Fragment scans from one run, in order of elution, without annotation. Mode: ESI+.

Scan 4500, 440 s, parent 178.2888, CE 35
strong [> 10 %]: 41.0531,63.9882,124.0255,150.9117

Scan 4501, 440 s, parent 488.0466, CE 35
strong [> 10 %]: 160.0340,324.0400
weak [≤ 10 %]: 242.0371

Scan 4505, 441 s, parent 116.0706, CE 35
strong [> 10 %]: 70.0648
weak [≤ 10 %]: 116.0701

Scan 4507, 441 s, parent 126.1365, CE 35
strong [> 10 %]: 42.0416,60.0744,61.0917,62.0884,65.0865
weak [≤ 10 %]: 44.0463,48.0743,58.0698,81.8877,81.9143,100.0588,126.1361

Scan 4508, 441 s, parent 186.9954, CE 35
strong [> 10 %]: 52.9115,61.9557,104.9922,131.9301,136.1276,178.0631

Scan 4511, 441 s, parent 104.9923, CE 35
strong [> 10 %]: 40.5113,42.7729,46.9527,50.7251,52.3133,57.3475,63.1271,64.0155,64.7880,68.2001,72.3083,73.7613,85.6125,100.3614

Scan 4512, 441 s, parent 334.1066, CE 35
strong [> 10 %]: 169.9857,170.1002

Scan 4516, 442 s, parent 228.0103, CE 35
strong [> 10 %]: 104.9920

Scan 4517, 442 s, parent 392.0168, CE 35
strong [> 10 %]: 104.9923,185.0048,186.9954,268.9985
weak [≤ 10 %]: 87.9769,206.9865

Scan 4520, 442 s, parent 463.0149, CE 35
strong [> 10 %]: 135.0024,299.0088
weak [≤ 10 %]: 104.9919,217.0055

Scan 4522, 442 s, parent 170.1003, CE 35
strong [> 10 %]: 71.0264,71.0506,93.1084,157.9494,170.0997

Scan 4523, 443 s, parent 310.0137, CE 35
strong [> 10 %]: 104.9921,186.9953

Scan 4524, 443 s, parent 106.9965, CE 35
strong [> 10 %]: 48.0762,53.0730,64.9558,101.1334

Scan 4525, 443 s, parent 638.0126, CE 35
strong [> 10 %]: 104.9919,186.9949,268.9979,433.0038
weak [≤ 10 %]: 185.0042,206.9860,270.0012,331.9949,351.0006,515.0068

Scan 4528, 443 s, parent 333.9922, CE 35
strong [> 10 %]: 169.9857,170.1002

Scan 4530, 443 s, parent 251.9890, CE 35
strong [> 10 %]: 169.9857,170.1003
weak [≤ 10 %]: 178.2839

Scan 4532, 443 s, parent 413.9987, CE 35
strong [> 10 %]: 87.9767,185.0046,206.9865,249.9926
weak [≤ 10 %]: 82.0725,178.9914,385.6794

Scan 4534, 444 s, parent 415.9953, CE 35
strong [> 10 %]: 169.9854,170.0999,251.9884

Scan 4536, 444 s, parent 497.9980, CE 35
strong [> 10 %]: 169.9854,170.0999,251.9885,333.9915

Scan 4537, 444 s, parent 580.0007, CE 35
strong [> 10 %]: 169.9854,170.0999,251.9884,333.9915,334.1059
weak [≤ 10 %]: 104.9919

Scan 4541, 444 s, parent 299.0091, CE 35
strong [> 10 %]: 135.0023

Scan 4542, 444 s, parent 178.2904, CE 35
strong [> 10 %]: 40.0643,42.9051,46.0105,46.9359,49.9123,73.9030,103.9234

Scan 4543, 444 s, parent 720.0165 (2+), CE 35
strong [> 10 %]: 104.9921,186.9953,268.9983,433.0042,515.0072
weak [≤ 10 %]: 270.0016,351.0013,434.0077,516.0105,597.0102,679.0127

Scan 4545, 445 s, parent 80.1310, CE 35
strong [> 10 %]: 44.0462,60.0743,62.0885
weak [≤ 10 %]: 42.0416,48.0744,58.0698,61.0916

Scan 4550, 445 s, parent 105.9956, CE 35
strong [> 10 %]: 46.9020,47.3175,50.7251,55.2127,58.9667,71.2332,91.2939

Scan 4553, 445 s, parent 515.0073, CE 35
strong [> 10 %]: 104.9922,186.9953,268.9983

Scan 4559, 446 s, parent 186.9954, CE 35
strong [> 10 %]: 104.9920

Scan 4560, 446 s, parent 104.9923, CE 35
strong [> 10 %]: 42.8361,44.3564,50.0774,64.0156,77.7255

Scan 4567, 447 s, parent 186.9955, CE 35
strong [> 10 %]: 44.9045,104.9920,105.9216,105.9953,123.1039,133.8603,167.9063

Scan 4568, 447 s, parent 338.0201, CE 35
strong [> 10 %]: 104.9921,174.0136,195.9955
weak [≤ 10 %]: 214.0060,256.0168,277.9987

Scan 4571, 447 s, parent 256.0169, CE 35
strong [> 10 %]: 174.0136
weak [≤ 10 %]: 62.9815,104.9921,195.9957

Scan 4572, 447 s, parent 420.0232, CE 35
strong [> 10 %]: 104.9922,174.0137,195.9957,256.0168,277.9988
weak [≤ 10 %]: 186.9954,214.0063,338.0199

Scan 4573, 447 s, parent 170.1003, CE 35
strong [> 10 %]: 62.9815,68.0492,70.0649,111.0914,170.0999

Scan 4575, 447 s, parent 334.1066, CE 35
strong [> 10 %]: 169.9857,170.1002
weak [≤ 10 %]: 128.9533

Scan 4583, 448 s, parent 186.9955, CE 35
strong [> 10 %]: 41.9250,44.9970,62.0205,62.9814,63.0372,183.9818

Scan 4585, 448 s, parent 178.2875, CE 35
strong [> 10 %]: 43.3916,45.9120,50.7255,51.1310,53.7032,53.9540,59.6663,91.0540,99.2514,133.4452,175.7296,178.2876

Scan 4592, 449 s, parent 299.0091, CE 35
strong [> 10 %]: 135.0024
weak [≤ 10 %]: 104.9918

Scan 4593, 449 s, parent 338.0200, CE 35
strong [> 10 %]: 189.0047

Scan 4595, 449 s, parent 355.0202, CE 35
strong [> 10 %]: 189.0047
weak [≤ 10 %]: 355.0207

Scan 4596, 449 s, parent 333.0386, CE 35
strong [> 10 %]: 189.0044,228.9970
weak [≤ 10 %]: 62.9815,167.0224

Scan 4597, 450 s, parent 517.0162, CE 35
strong [> 10 %]: 189.0044,271.0074,353.0103

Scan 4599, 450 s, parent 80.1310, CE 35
strong [> 10 %]: 44.0462,60.0743,62.0884
weak [≤ 10 %]: 42.0416,48.0743,58.0698,61.0917

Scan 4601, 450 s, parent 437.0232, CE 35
strong [> 10 %]: 189.0044,355.0196
weak [≤ 10 %]: 191.0088

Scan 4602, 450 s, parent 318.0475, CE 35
strong [> 10 %]: 189.0047
weak [≤ 10 %]: 62.9814,167.0227

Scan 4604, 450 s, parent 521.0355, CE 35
strong [> 10 %]: 189.0046
weak [≤ 10 %]: 355.0199,521.0347

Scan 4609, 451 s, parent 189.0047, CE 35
strong [> 10 %]: 41.8691,42.8382,53.0187,59.3789,62.9816,65.5647,84.6902,113.1609,126.4130,130.4244,135.5674,169.2884,178.2915

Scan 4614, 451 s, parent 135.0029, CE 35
strong [> 10 %]: 43.0039,60.9132,63.9980,66.0238,76.0814,135.0026

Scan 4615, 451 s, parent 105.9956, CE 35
strong [> 10 %]: 41.0204,44.9168,45.0334,45.0649,70.0649,74.9375,78.0641,88.0755

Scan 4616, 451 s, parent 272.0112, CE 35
strong [> 10 %]: 70.9583,91.0613,104.9919,128.9466,189.0049,190.0080

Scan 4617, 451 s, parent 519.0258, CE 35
strong [> 10 %]: 128.9535,189.0048,191.0092,271.0079,273.0124,355.0201,437.0228
weak [≤ 10 %]: 104.1069,104.9922,190.0086,228.9974,272.0116,294.9692

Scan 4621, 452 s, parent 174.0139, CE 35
strong [> 10 %]: 47.5340,50.7251,58.2152,59.8441,69.3272,70.7046,73.6940,82.1265,108.8734,115.5055,118.4332,123.2805,130.2012,142.3377

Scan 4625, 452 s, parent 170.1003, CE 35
strong [> 10 %]: 48.0623,62.9816,68.0492,70.0648,78.9275,111.0914,128.9531,170.0999
weak [≤ 10 %]: 45.0242

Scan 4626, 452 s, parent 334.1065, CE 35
strong [> 10 %]: 170.1002
weak [≤ 10 %]: 128.9533,169.9857

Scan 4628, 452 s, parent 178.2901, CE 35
strong [> 10 %]: 45.9775,91.0538,101.0176,105.9620,119.0487,123.0298,131.1349,158.8314,169.1001,175.8927

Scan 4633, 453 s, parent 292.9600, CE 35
strong [> 10 %]: 128.9531
weak [≤ 10 %]: 62.9814

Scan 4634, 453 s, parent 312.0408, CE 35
strong [> 10 %]: 148.0341
weak [≤ 10 %]: 189.0044

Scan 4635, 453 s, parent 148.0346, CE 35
strong [> 10 %]: 40.9408,62.9816,91.9703,95.9053,106.0364,107.0595,148.0341

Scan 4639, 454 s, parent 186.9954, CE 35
strong [> 10 %]: 45.9449,97.9547,116.0589,122.1546,148.0342

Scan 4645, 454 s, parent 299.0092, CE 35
strong [> 10 %]: 135.0024

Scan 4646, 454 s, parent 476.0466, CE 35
strong [> 10 %]: 148.0341,312.0405
weak [≤ 10 %]: 230.0373

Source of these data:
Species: Homo sapiens
Acquired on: Thermo Orbitrap Fusion Lumos Tribrid
Study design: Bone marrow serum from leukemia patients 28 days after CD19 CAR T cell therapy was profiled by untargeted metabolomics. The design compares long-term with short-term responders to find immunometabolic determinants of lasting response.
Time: day 28 after CAR T infusion
Treatment: CD19 CAR T cell therapy
Clinical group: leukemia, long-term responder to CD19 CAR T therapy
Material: bone marrow serum
Method: HILIC positive
Dataset: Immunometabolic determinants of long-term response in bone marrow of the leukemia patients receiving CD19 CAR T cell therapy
